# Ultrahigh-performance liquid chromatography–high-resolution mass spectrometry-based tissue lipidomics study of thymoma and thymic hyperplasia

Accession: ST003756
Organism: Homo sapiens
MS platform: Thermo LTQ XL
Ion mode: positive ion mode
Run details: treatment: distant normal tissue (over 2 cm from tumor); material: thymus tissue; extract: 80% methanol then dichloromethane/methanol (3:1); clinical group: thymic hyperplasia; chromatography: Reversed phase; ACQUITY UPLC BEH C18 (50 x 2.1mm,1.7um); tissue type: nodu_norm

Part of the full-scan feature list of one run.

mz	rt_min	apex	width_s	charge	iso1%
865.725	16.61	7.0e3	8	-	-
434.323	16.61	5.4e3	9	-	-
339.331	16.61	5.3e3	18	-	-
194.060	16.61	4.4e3	6	-	-
840.714	16.61	4.0e3	8	-	-
914.814	16.63	3.1e4	13	-	-
945.728	16.63	9.1e3	11	-	-
444.423	16.63	6.5e3	8	-	-
709.514	16.63	6.5e3	11	-	-
881.698	16.63	5.8e3	6	-	-
328.284	16.63	4.1e3	7	-	-
294.982	16.63	3.9e3	7	-	-
838.777	16.63	3.7e3	8	-	-
471.451	16.63	3.3e3	7	-	-
889.803	16.64	2.3e4	8	1	32
912.800	16.64	1.6e4	10	1	59
929.753	16.64	1.2e4	8	1	80
429.368	16.64	9.5e3	17	-	-
268.076	16.64	8.6e3	19	-	-
360.362	16.64	6.6e3	20	-	-
927.739	16.64	5.5e3	7	-	-
100.112	16.64	4.4e3	7	-	-
102.757	16.66	3.0e4	7	-	-
978.846	16.66	1.1e4	11	1	77
940.828	16.66	1.1e4	14	-	-
102.869	16.66	1.0e4	7	-	-
839.708	16.66	7.2e3	7	-	-
866.729	16.66	6.4e3	7	-	-
130.086	16.66	6.3e3	13	-	-
301.126	16.66	4.9e3	8	-	-
915.817	16.68	1.7e4	8	-	-
384.365	16.68	9.2e3	11	-	-
437.344	16.68	5.9e3	7	-	-
152.071	16.68	5.5e3	10	-	-
141.113	16.68	5.5e3	10	-	-
946.732	16.68	5.1e3	7	-	-
384.313	16.68	5.0e3	6	-	-
384.379	16.68	4.3e3	7	-	-
213.004	16.68	4.3e3	8	-	-
113.107	16.69	2.1e4	11	-	-
458.439	16.69	7.0e3	9	-	-
175.163	16.69	6.6e3	10	-	-
180.102	16.69	6.1e3	23	-	-
172.133	16.69	6.0e3	8	-	-
191.086	16.71	4.8e3	10	-	-
455.419	16.72	3.7e3	7	-	-
848.728	16.74	2.4e4	13	-	-
848.838	16.74	1.6e4	9	-	-
900.710	16.75	2.5e4	6	1	57
287.074	16.75	8.3e3	13	-	-
875.870	16.77	4.0e4	6	1	40
849.743	16.77	2.8e4	10	-	-
200.147	16.77	2.6e4	8	-	-
849.806	16.77	2.6e4	10	1	53
849.817	16.77	2.4e4	10	-	-
827.710	16.77	2.3e4	16	1	50
429.418	16.77	2.1e4	8	-	-
273.494	16.77	1.6e4	25	-	-
212.196	16.77	1.3e4	10	-	-
426.321	16.77	6.1e3	23	-	-
429.341	16.77	5.9e3	21	-	-
198.277	16.78	4.4e4	7	-	-
218.700	16.78	3.9e4	9	2	19
429.428	16.78	2.2e4	6	-	-
218.950	16.78	2.2e4	9	-	-
875.000	16.78	1.9e4	3	-	-
800.569	16.78	1.8e4	13	-	-
225.203	16.78	1.8e4	9	-	-
875.935	16.78	1.8e4	5	-	-
1045.852	16.78	1.8e4	9	-	-
944.827	16.78	1.5e4	11	-	-
218.825	16.78	1.2e4	6	-	-
225.454	16.78	1.1e4	8	-	-
917.810	16.78	1.1e4	5	-	-
198.358	16.78	9.8e3	10	-	-
413.381	16.78	8.0e3	21	-	-
200.095	16.78	7.5e3	10	-	-
283.839	16.78	7.3e3	14	-	-
221.916	16.78	7.3e3	5	-	-
839.747	16.78	7.0e3	6	-	-
387.357	16.78	6.4e3	18	-	-
190.858	16.78	6.2e3	9	-	-
294.577	16.78	5.8e3	9	-	-
869.700	16.80	3.7e4	14	1	50
881.744	16.80	3.6e4	14	1	29
200.144	16.80	3.2e4	4	-	-
848.712	16.80	1.8e4	6	-	-
848.828	16.80	1.8e4	9	-	-
931.836	16.80	1.6e4	12	-	-
848.846	16.80	1.4e4	6	-	-
575.470	16.80	1.3e4	5	-	-
384.372	16.80	1.1e4	12	-	-
843.683	16.80	1.0e4	14	-	-
793.100	16.80	9.0e3	9	-	-
198.196	16.80	9.0e3	11	-	-
415.389	16.80	8.6e3	10	-	-
212.446	16.80	6.5e3	5	-	-
848.747	16.81	3.6e4	14	-	-
877.820	16.81	2.9e4	5	-	-
900.862	16.81	2.8e4	7	1	61
